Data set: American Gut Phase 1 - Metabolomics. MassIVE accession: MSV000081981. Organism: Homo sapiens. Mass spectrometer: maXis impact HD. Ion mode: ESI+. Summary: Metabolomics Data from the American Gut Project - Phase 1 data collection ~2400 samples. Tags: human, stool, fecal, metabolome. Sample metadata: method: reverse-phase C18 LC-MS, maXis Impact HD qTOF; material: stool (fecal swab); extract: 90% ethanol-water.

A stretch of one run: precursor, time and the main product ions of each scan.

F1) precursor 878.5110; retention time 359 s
- 781.530 / 100
- 782.532 / 45
- 783.536 / 9
- 777.579 / 3

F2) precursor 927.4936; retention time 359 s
- 927.493 / 100
- 826.559 / 53
- 827.558 / 23
- 825.559 / 15
- 847.597 / 12
- 925.432 / 9
- 807.534 / 7
- 828.571 / 6
- 89.060 / 5
- 848.605 / 5
- 808.554 / 4
- 907.514 / 3
- 865.410 / 3
- 850.610 / 2
- 924.427 / 2
- 257.250 / 2
- 925.367 / 2
- 133.083 / 2
- 177.116 / 2
- 169.196 / 2
- 923.456 / 2
- 213.218 / 2

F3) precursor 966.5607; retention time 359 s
- 869.581 / 100
- 870.584 / 51
- 871.588 / 12
- 865.632 / 7
- 866.624 / 4
- 949.538 / 4
- 872.585 / 4

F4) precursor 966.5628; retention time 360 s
- 869.581 / 100
- 870.586 / 38
- 871.587 / 14
- 865.633 / 8
- 891.625 / 5
- 851.576 / 4
- 869.459 / 4
- 864.625 / 4

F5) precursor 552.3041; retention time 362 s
- 512.328 / 100
- 512.832 / 91
- 89.060 / 43
- 177.115 / 36
- 509.857 / 33
- 510.353 / 26
- 133.087 / 22
- 501.335 / 20
- 513.320 / 18
- 549.309 / 18
- 507.374 / 14
- 550.317 / 14
- 501.837 / 12
- 85.102 / 11
- 433.258 / 10
- 373.214 / 10
- 398.188 / 9
- 502.347 / 9
- 224.115 / 9
- 512.268 / 9
- 125.134 / 9
- 131.077 / 8

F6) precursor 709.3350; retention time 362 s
- 709.338 / 100
- 649.320 / 29
- 89.061 / 25
- 133.087 / 19
- 663.936 / 15
- 529.267 / 15
- 469.262 / 11
- 666.425 / 10
- 705.416 / 10
- 102.070 / 9
- 650.321 / 9
- 199.099 / 8
- 177.111 / 8
- 666.922 / 7
- 188.104 / 7
- 590.298 / 7
- 661.967 / 7
- 707.160 / 7
- 707.432 / 7
- 409.232 / 6
- 591.310 / 6
- 451.214 / 6

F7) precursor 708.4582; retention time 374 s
- 708.459 / 100
- 705.423 / 56
- 705.925 / 51
- 706.423 / 21
- 133.086 / 15
- 89.061 / 13
- 177.113 / 9
- 706.931 / 8
- 291.233 / 5
- 199.126 / 5
- 221.140 / 4
- 247.206 / 4
- 155.101 / 4
- 265.165 / 4
- 507.279 / 3
- 243.151 / 3
- 121.066 / 3
- 87.044 / 3
- 227.201 / 3
- 102.070 / 2
- 175.097 / 2
- 131.071 / 2

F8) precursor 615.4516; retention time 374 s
- 227.202 / 100
- 133.087 / 17
- 597.421 / 14
- 228.205 / 14
- 615.449 / 14
- 89.060 / 11
- 177.113 / 8
- 598.425 / 5
- 247.207 / 4
- 291.233 / 4
- 221.139 / 3
- 612.417 / 3
- 606.382 / 3

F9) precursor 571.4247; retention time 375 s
- 227.202 / 100
- 228.204 / 15
- 553.394 / 14
- 571.425 / 10
- 133.087 / 9
- 89.060 / 9
- 554.398 / 5
- 177.113 / 5

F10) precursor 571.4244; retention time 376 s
- 227.202 / 100
- 553.393 / 16
- 228.205 / 15
- 571.424 / 10
- 133.087 / 8
- 89.061 / 7
- 554.398 / 5
- 177.113 / 5

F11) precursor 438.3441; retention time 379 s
- 227.202 / 100
- 228.206 / 11
- 421.319 / 11

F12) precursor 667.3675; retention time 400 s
- 667.369 / 100
- 665.389 / 22
- 607.347 / 12
- 547.327 / 8
- 664.372 / 5
- 605.365 / 4
- 253.214 / 4
- 487.308 / 4
- 427.285 / 4
- 545.350 / 3
- 133.086 / 3
- 665.317 / 3
- 608.357 / 3
- 215.181 / 2
- 89.061 / 2
- 177.114 / 2
- 425.303 / 2
- 188.104 / 2
- 548.314 / 2
- 135.118 / 2
- 549.384 / 2
- 325.273 / 2

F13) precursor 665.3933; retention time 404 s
- 665.385 / 100
- 607.342 / 59
- 663.370 / 35
- 547.325 / 31
- 605.368 / 26
- 548.323 / 24
- 662.415 / 20
- 427.285 / 18
- 608.353 / 16
- 175.149 / 16
- 603.354 / 15
- 487.301 / 15
- 177.113 / 14
- 525.343 / 13
- 545.350 / 12
- 465.320 / 12
- 147.120 / 11
- 133.087 / 10
- 488.310 / 10
- 606.363 / 9
- 663.461 / 9
- 662.485 / 9

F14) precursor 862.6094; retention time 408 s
- 255.233 / 100
- 862.605 / 46
- 256.236 / 13
- 133.087 / 10
- 845.589 / 7
- 859.533 / 6
- 89.058 / 5
- 309.188 / 4
- 387.307 / 4
- 860.527 / 4
- 177.110 / 4
- 247.208 / 4
- 297.208 / 4
- 253.223 / 4
- 353.225 / 3

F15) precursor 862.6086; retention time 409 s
- 255.233 / 100
- 862.614 / 52
- 133.088 / 15
- 256.237 / 15
- 291.236 / 5
- 177.117 / 5
- 845.575 / 4
- 147.079 / 4
- 299.257 / 4
- 191.181 / 3
- 859.499 / 3
- 411.255 / 3

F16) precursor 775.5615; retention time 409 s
- 255.232 / 100
- 775.562 / 25
- 256.236 / 13
- 89.060 / 8
- 757.524 / 5
- 133.089 / 5
- 177.113 / 4

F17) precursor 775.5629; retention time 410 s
- 255.233 / 100
- 775.561 / 35
- 256.235 / 16
- 89.059 / 7
- 757.528 / 6
- 133.087 / 4
- 177.115 / 4
- 758.542 / 3

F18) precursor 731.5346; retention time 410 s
- 255.232 / 100
- 731.532 / 18
- 256.236 / 14
- 713.502 / 10
- 133.088 / 8
- 89.061 / 6
- 714.511 / 4

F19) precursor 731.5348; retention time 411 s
- 255.233 / 100
- 731.537 / 38
- 256.235 / 18
- 713.511 / 10
- 714.509 / 7
- 133.087 / 7
- 177.110 / 4
- 89.061 / 4
- 671.399 / 3

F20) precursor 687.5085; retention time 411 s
- 255.233 / 100
- 256.236 / 19
- 687.511 / 17
- 669.475 / 11
- 133.085 / 8
- 89.060 / 8
- 177.112 / 5
- 670.481 / 3

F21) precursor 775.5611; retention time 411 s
- 255.233 / 100
- 775.561 / 21
- 256.238 / 14
- 133.086 / 13
- 757.536 / 7
- 177.113 / 7
- 89.061 / 4
- 773.494 / 4

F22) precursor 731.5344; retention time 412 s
- 255.233 / 100
- 731.537 / 19
- 256.236 / 17
- 89.060 / 8
- 133.087 / 8
- 713.506 / 6
- 714.510 / 3

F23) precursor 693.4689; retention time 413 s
- 691.461 / 100
- 693.463 / 12

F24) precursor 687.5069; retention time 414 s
- 255.233 / 100
- 687.509 / 22
- 256.235 / 14
- 669.481 / 9
- 89.060 / 6
- 133.086 / 6

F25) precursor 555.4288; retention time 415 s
- 255.233 / 100
- 537.400 / 17
- 256.236 / 15
- 555.427 / 6
- 538.403 / 5
- 553.336 / 5
- 89.060 / 4
- 133.087 / 3

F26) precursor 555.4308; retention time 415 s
- 255.233 / 100
- 537.401 / 26
- 256.236 / 17
- 555.430 / 13
- 538.403 / 6
- 553.334 / 5
- 257.240 / 3

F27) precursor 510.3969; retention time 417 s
- 255.232 / 100
- 142.027 / 56
- 369.352 / 28
- 493.375 / 17
- 256.236 / 17
- 510.402 / 11
- 370.354 / 8
- 161.134 / 5
- 175.150 / 5
- 494.386 / 5
- 507.293 / 5
- 133.088 / 4
- 147.117 / 4
- 109.102 / 3

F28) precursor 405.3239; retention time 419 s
- 255.233 / 100
- 256.238 / 27
- 403.282 / 13
- 267.235 / 4
- 123.121 / 3
- 239.155 / 3
- 349.248 / 3

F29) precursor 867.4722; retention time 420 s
- 867.468 / 100
- 865.500 / 42
- 807.445 / 24
- 627.380 / 15
- 863.473 / 15
- 864.477 / 13
- 747.431 / 13
- 748.432 / 12
- 808.461 / 11
- 687.404 / 11
- 142.028 / 10
- 863.517 / 9
- 628.391 / 9
- 567.363 / 9
- 133.087 / 8
- 809.456 / 8
- 745.423 / 6
- 688.415 / 6
- 186.140 / 6
- 805.503 / 6
- 745.460 / 5
- 291.238 / 5

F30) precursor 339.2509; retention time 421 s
- 321.281 / 100
- 150.099 / 93
- 123.045 / 88
- 111.082 / 85
- 337.255 / 83
- 191.184 / 78
- 197.100 / 76
- 109.102 / 73
- 317.750 / 66
- 183.124 / 63
- 337.314 / 56
- 77.006 / 54
- 134.091 / 51
- 219.131 / 51
- 318.831 / 51
- 287.273 / 49
- 321.317 / 44

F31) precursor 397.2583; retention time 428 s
- 397.256 / 100
- 120.094 / 11
- 109.106 / 7
- 91.053 / 7
- 395.182 / 7
- 320.756 / 6
- 339.051 / 5
- 121.064 / 5
- 336.304 / 4
- 95.084 / 4
- 171.116 / 4
- 121.101 / 4
- 111.114 / 4
- 215.034 / 4
- 163.107 / 4
- 291.205 / 4
- 311.189 / 4
- 268.169 / 4
- 331.209 / 4
- 394.237 / 3
- 222.223 / 3
- 337.197 / 3

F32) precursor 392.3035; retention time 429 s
- 227.200 / 100
- 228.206 / 17
- 390.262 / 14
- 151.092 / 11
- 85.100 / 9
- 95.087 / 9
- 301.178 / 9
- 210.204 / 9
- 331.217 / 8
- 207.141 / 8
- 376.105 / 7
- 170.092 / 7
- 89.063 / 7
- 151.074 / 7
- 137.131 / 6
- 331.307 / 6
- 191.937 / 5
- 376.282 / 5
- 376.342 / 5
- 353.213 / 4

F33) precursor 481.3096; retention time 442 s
- 481.307 / 100
- 283.263 / 85
- 479.330 / 52
- 285.285 / 18
- 133.091 / 15
- 89.062 / 14
- 87.046 / 13
- 284.266 / 12
- 221.139 / 11
- 161.134 / 11
- 361.283 / 8
- 277.222 / 8
- 271.152 / 7
- 352.252 / 7
- 329.316 / 7
- 179.181 / 7
- 478.301 / 7
- 177.112 / 7
- 187.039 / 6
- 345.087 / 6
- 88.048 / 6
- 131.067 / 6

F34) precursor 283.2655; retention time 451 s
- 283.261 / 100
- 167.180 / 7
- 126.967 / 7
- 256.906 / 6
- 270.058 / 6
- 153.128 / 6
- 193.098 / 6
- 240.279 / 6

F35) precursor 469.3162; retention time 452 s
- 469.316 / 100
- 121.105 / 8
- 225.934 / 7
- 220.175 / 6
- 453.388 / 6
- 199.179 / 5
- 298.257 / 5
- 99.117 / 5
- 93.067 / 5
- 149.124 / 5
- 187.037 / 5
- 291.270 / 5
- 303.125 / 5
- 322.246 / 5
- 467.287 / 5
- 213.239 / 4
- 283.263 / 4
- 121.067 / 4
- 227.197 / 4
- 411.307 / 4
- 448.154 / 4
- 392.301 / 4

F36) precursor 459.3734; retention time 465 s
- 309.279 / 100
- 165.093 / 63
- 95.087 / 23
- 441.335 / 17
- 441.366 / 14
- 166.098 / 14
- 263.274 / 13
- 310.281 / 13
- 191.106 / 13
- 443.349 / 12
- 413.333 / 12
- 457.333 / 11
- 205.124 / 10
- 206.126 / 10
- 217.116 / 9
- 311.284 / 9
- 177.116 / 8
- 111.112 / 8
- 231.139 / 8
- 165.165 / 8
- 414.343 / 8
- 442.327 / 7

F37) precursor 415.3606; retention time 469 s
- 151.076 / 100
- 191.108 / 25
- 309.281 / 15
- 133.085 / 9
- 205.123 / 9
- 177.090 / 7
- 413.346 / 6
- 173.101 / 5
- 311.287 / 5
- 89.052 / 4
- 291.233 / 4
- 152.069 / 4
- 207.129 / 4
- 107.087 / 4
- 135.084 / 4
- 165.090 / 4
- 191.078 / 3
- 413.202 / 3
- 195.207 / 3

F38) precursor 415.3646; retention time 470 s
- 151.076 / 100
- 191.108 / 37
- 309.280 / 30
- 413.332 / 17
- 165.092 / 12
- 205.109 / 11
- 109.102 / 10
- 153.173 / 9
- 310.289 / 8
- 152.081 / 7
- 165.172 / 7
- 137.095 / 7
- 154.095 / 7
- 178.124 / 7
- 160.119 / 7
- 177.092 / 6
- 186.102 / 6
- 151.038 / 6
- 163.074 / 6
- 264.266 / 6
- 396.373 / 6
- 176.076 / 6

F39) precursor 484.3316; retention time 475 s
- 311.294 / 100
- 481.352 / 32
- 95.088 / 20
- 89.058 / 18
- 312.302 / 18
- 313.308 / 15
- 482.386 / 14
- 175.135 / 12
- 388.156 / 12
- 81.060 / 11
- 336.330 / 11
- 377.299 / 11
- 267.275 / 10
- 481.173 / 10
- 481.428 / 10
- 147.119 / 10
- 482.297 / 10
- 217.195 / 9
- 481.267 / 9
- 153.165 / 9
- 210.113 / 9
- 115.077 / 9

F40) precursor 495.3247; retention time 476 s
- 495.324 / 100
- 311.297 / 68
- 493.347 / 30
- 312.295 / 23
- 133.086 / 19
- 89.061 / 19
- 177.109 / 11
- 362.244 / 8
- 253.135 / 7
- 205.195 / 6
- 484.365 / 6
- 377.339 / 5
- 171.139 / 5
- 155.012 / 4
- 147.084 / 4
- 161.136 / 4
- 81.068 / 4
- 270.320 / 4
- 246.051 / 4
- 164.105 / 4
- 221.149 / 4
- 283.182 / 4

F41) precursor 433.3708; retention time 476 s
- 151.075 / 100
- 98.984 / 55
- 191.106 / 19
- 152.079 / 18
- 433.365 / 13
- 139.073 / 10
- 205.123 / 9
- 431.312 / 7
- 187.114 / 7
- 355.169 / 7
- 431.366 / 6
- 177.098 / 6
- 415.227 / 6
- 165.092 / 5
- 111.118 / 5
- 116.993 / 5
- 121.103 / 5
- 176.084 / 5
- 283.173 / 5
- 414.363 / 5
- 417.204 / 5
- 419.376 / 5

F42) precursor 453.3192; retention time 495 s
- 453.318 / 100
- 98.985 / 5
- 207.021 / 4
- 353.341 / 4
- 213.001 / 4
- 425.284 / 4
- 191.106 / 3
- 296.210 / 3
- 83.052 / 3
- 295.254 / 3
- 363.289 / 3
- 223.174 / 3
- 180.978 / 3
- 217.935 / 3
- 111.116 / 3
- 293.282 / 3
- 101.063 / 3
- 313.271 / 2
- 324.333 / 2
- 435.391 / 2
- 173.116 / 2
- 276.159 / 2

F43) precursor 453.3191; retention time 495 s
- 453.320 / 100
- 451.336 / 4
- 109.101 / 4
- 98.108 / 3
- 419.686 / 3
- 149.136 / 3
- 370.287 / 3
- 120.081 / 3
- 450.328 / 3
- 333.334 / 3
- 98.986 / 2
- 121.028 / 2
- 284.816 / 2
- 304.232 / 2
- 189.135 / 2
- 201.049 / 2
- 378.341 / 2
- 393.309 / 2
- 413.363 / 2
- 268.181 / 2
- 273.259 / 2
- 433.221 / 2

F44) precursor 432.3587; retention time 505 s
- 432.364 / 100
- 98.986 / 96
- 191.107 / 85
- 164.084 / 40
- 109.102 / 23
- 165.093 / 23
- 189.089 / 22
- 192.111 / 21
- 415.352 / 18
- 116.998 / 16
- 152.084 / 14
- 414.337 / 14
- 179.002 / 13
- 430.378 / 13
- 151.077 / 13
- 175.074 / 13
- 214.988 / 13
- 166.095 / 12
- 197.009 / 12
- 203.108 / 12
- 233.002 / 12
- 146.103 / 9

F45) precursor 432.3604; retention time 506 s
- 191.108 / 100
- 98.985 / 75
- 432.363 / 61
- 164.084 / 26
- 151.075 / 23
- 165.090 / 15
- 414.348 / 9
- 109.101 / 8
- 430.372 / 8
- 203.107 / 8
- 149.061 / 7
- 163.073 / 7
- 135.082 / 6
- 412.376 / 6
- 182.112 / 6
- 231.137 / 6
- 221.114 / 5
- 152.155 / 5
- 176.085 / 5
- 415.364 / 5
- 249.082 / 5
- 149.133 / 5

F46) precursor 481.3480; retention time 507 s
- 481.354 / 100
- 97.101 / 7
- 155.025 / 6
- 265.226 / 6
- 98.986 / 6
- 293.222 / 5
- 479.254 / 5
- 256.235 / 5
- 87.041 / 4
- 262.110 / 4
- 381.337 / 4
- 409.294 / 4
- 478.324 / 4
- 250.142 / 4
- 267.089 / 4
- 279.208 / 3
- 464.159 / 3
- 439.108 / 3
- 139.073 / 3

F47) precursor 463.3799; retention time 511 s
- 463.383 / 100
- 139.075 / 30
- 447.406 / 25
- 133.085 / 17
- 95.089 / 15
- 137.064 / 15
- 445.371 / 14
- 312.298 / 13
- 311.293 / 13
- 347.330 / 12
- 239.176 / 11
- 119.086 / 11
- 448.416 / 10
- 319.291 / 10
- 327.205 / 10
- 351.199 / 10
- 227.209 / 10
- 203.150 / 9
- 233.190 / 9
- 265.200 / 9
- 107.082 / 9
- 353.281 / 9

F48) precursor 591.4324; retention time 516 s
- 311.295 / 100
- 352.255 / 70
- 589.401 / 43
- 312.301 / 36
- 310.304 / 32
- 334.246 / 31
- 588.386 / 31
- 366.265 / 28
- 588.467 / 26
- 227.204 / 24
- 277.224 / 21
- 197.142 / 19
- 349.134 / 18
- 107.076 / 18
- 355.153 / 18
- 87.041 / 17
- 137.100 / 17
- 99.081 / 16
- 127.077 / 16
- 328.343 / 16
- 572.459 / 16
- 319.224 / 15

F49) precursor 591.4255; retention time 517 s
- 591.426 / 100
- 311.297 / 65
- 310.313 / 45
- 588.389 / 27
- 165.097 / 22
- 334.239 / 19
- 227.200 / 19
- 348.262 / 17
- 352.250 / 16
- 589.393 / 14
- 199.172 / 13
- 279.229 / 13
- 265.164 / 12
- 409.484 / 11
- 531.387 / 11
- 203.130 / 10
- 366.267 / 10
- 133.107 / 10
- 312.307 / 10
- 131.073 / 10
- 571.448 / 10
- 121.102 / 9

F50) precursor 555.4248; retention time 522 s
- 555.427 / 100
- 540.439 / 5
- 83.088 / 4
- 227.199 / 3
- 81.073 / 3
- 279.227 / 3
- 317.248 / 3
- 552.871 / 3
- 283.266 / 3
- 76.042 / 3
- 415.343 / 3
- 132.072 / 3
- 139.117 / 3
- 187.154 / 3
- 187.107 / 2
- 460.305 / 2
- 553.411 / 2
- 133.085 / 2
- 175.132 / 2
- 371.920 / 2
- 157.126 / 2
- 165.087 / 2

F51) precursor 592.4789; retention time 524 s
- 227.201 / 100
- 199.170 / 98
- 592.482 / 68
- 255.234 / 43
- 171.139 / 41
- 117.091 / 35
- 115.114 / 22
- 175.132 / 18
- 173.153 / 17
- 228.206 / 17
- 233.176 / 12
- 310.314 / 10
- 200.170 / 9
- 334.241 / 8
- 101.095 / 7
- 165.091 / 6
- 590.487 / 6
- 256.237 / 6
- 291.215 / 6
- 311.315 / 6
- 352.259 / 5
- 589.383 / 4

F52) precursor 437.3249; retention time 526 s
- 98.985 / 100
- 437.322 / 21
- 116.995 / 12
- 269.087 / 4
- 435.310 / 3
- 215.006 / 3

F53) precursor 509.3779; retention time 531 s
- 509.382 / 100
- 506.358 / 12
- 507.337 / 8
- 256.264 / 6
- 412.383 / 6
- 210.117 / 6
- 227.210 / 5
- 455.310 / 5
- 99.075 / 5
- 495.097 / 5
- 113.135 / 4
- 395.421 / 4
- 326.333 / 4
- 133.086 / 4
- 284.300 / 4
- 227.190 / 4
- 434.385 / 4
- 328.290 / 3
- 494.407 / 3
- 311.297 / 3
- 242.245 / 3
- 312.270 / 3

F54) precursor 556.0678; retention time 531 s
- 553.409 / 100
- 554.410 / 33
- 124.084 / 4
- 95.087 / 4
- 117.094 / 4
- 121.100 / 4
- 291.220 / 3
- 299.263 / 3
- 541.459 / 3
- 460.360 / 3

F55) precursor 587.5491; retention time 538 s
- 587.556 / 100
- 585.484 / 16
- 366.261 / 14
- 352.251 / 14
- 349.265 / 11
- 87.081 / 11
- 117.097 / 10
- 324.294 / 10
- 204.156 / 10
- 551.521 / 10
- 234.162 / 10
- 278.284 / 10
- 239.041 / 9
- 87.045 / 9
- 585.732 / 9
- 165.130 / 9
- 348.366 / 9
- 573.461 / 8
- 222.123 / 8
- 111.117 / 8
- 296.297 / 8
- 334.241 / 8

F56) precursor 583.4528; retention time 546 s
- 583.458 / 100
- 175.138 / 12
- 215.155 / 10
- 87.049 / 10
- 581.367 / 7
- 580.889 / 6
- 273.187 / 6
- 231.179 / 5
- 282.283 / 5
- 349.274 / 5
- 353.371 / 5
- 581.513 / 5
- 105.004 / 5
- 118.091 / 5
- 186.130 / 5
- 84.078 / 4
- 561.367 / 4
- 562.389 / 4
- 316.287 / 4
- 331.191 / 4
- 380.251 / 4
- 402.422 / 4

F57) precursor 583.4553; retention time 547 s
- 583.454 / 100
- 117.094 / 31
- 186.127 / 17
- 559.370 / 10
- 580.897 / 10
- 175.131 / 9
- 310.313 / 9
- 177.123 / 8
- 81.035 / 8
- 580.503 / 8
- 109.105 / 8
- 291.214 / 7
- 581.555 / 7
- 115.076 / 7
- 300.732 / 7
- 580.421 / 7
- 186.070 / 7
- 523.465 / 7
- 313.327 / 7
- 476.010 / 6
- 485.659 / 6
- 579.433 / 6

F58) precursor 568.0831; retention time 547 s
- 565.567 / 100
- 310.312 / 90
- 282.281 / 89
- 566.571 / 45
- 311.314 / 24
- 283.281 / 20
- 281.296 / 19
- 299.307 / 16
- 327.340 / 13
- 309.326 / 9
- 117.093 / 7
- 175.133 / 7
- 284.284 / 4
- 312.310 / 4
- 300.310 / 3

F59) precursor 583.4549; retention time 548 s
- 583.457 / 100
- 81.031 / 20
- 186.125 / 19
- 175.137 / 16
- 581.447 / 15
- 580.891 / 13
- 215.147 / 12
- 580.551 / 11
- 117.091 / 10
- 133.087 / 9
- 273.694 / 9
- 310.319 / 9
- 233.180 / 8
- 282.278 / 7
- 437.284 / 7
- 264.181 / 7
- 313.696 / 7
- 248.159 / 6
- 343.894 / 6
- 372.244 / 6
- 561.378 / 6
- 121.104 / 6

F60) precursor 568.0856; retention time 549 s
- 282.280 / 100
- 565.568 / 89
- 310.312 / 84
- 566.571 / 54
- 283.283 / 25
- 311.314 / 24
- 309.330 / 18
- 299.307 / 17
- 327.337 / 16
- 175.130 / 14
- 117.092 / 14
- 281.298 / 12
- 328.338 / 9
- 146.113 / 5
- 300.299 / 4
- 108.090 / 4
- 227.202 / 4
- 204.154 / 3
- 233.177 / 3

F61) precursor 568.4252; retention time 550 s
- 565.568 / 100
- 310.312 / 76
- 282.280 / 75
- 566.570 / 53
- 327.339 / 22
- 299.309 / 20
- 117.092 / 19
- 283.281 / 18
- 281.296 / 15
- 311.315 / 13
- 175.134 / 10
- 300.310 / 8
- 309.330 / 8
- 328.339 / 5
- 233.182 / 5
- 565.450 / 4
- 327.294 / 3
- 550.538 / 3
- 565.493 / 3
- 146.111 / 3

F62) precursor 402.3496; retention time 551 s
- 402.350 / 100
- 137.061 / 20
- 177.092 / 19
- 138.067 / 12
- 136.054 / 9
- 163.078 / 4
- 400.379 / 4
- 150.071 / 3
- 151.078 / 3
- 191.108 / 3
- 178.090 / 2
- 137.036 / 1
- 400.277 / 1
- 185.143 / 1
- 257.117 / 1
- 84.056 / 1
- 139.068 / 1
- 360.193 / 1
- 230.270 / 1
- 135.117 / 1
- 183.218 / 1
- 111.047 / 1

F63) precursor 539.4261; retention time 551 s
- 282.280 / 100
- 537.532 / 92
- 524.504 / 66
- 252.269 / 39
- 299.310 / 32
- 270.279 / 26
- 522.479 / 25
- 238.259 / 24
- 268.271 / 23
- 281.294 / 21
- 83.086 / 20
- 506.497 / 20
- 536.365 / 17
- 311.288 / 16
- 536.516 / 14
- 537.338 / 13
- 537.262 / 13
- 165.085 / 13
- 266.288 / 13
- 121.105 / 12
- 143.091 / 12
- 313.299 / 12
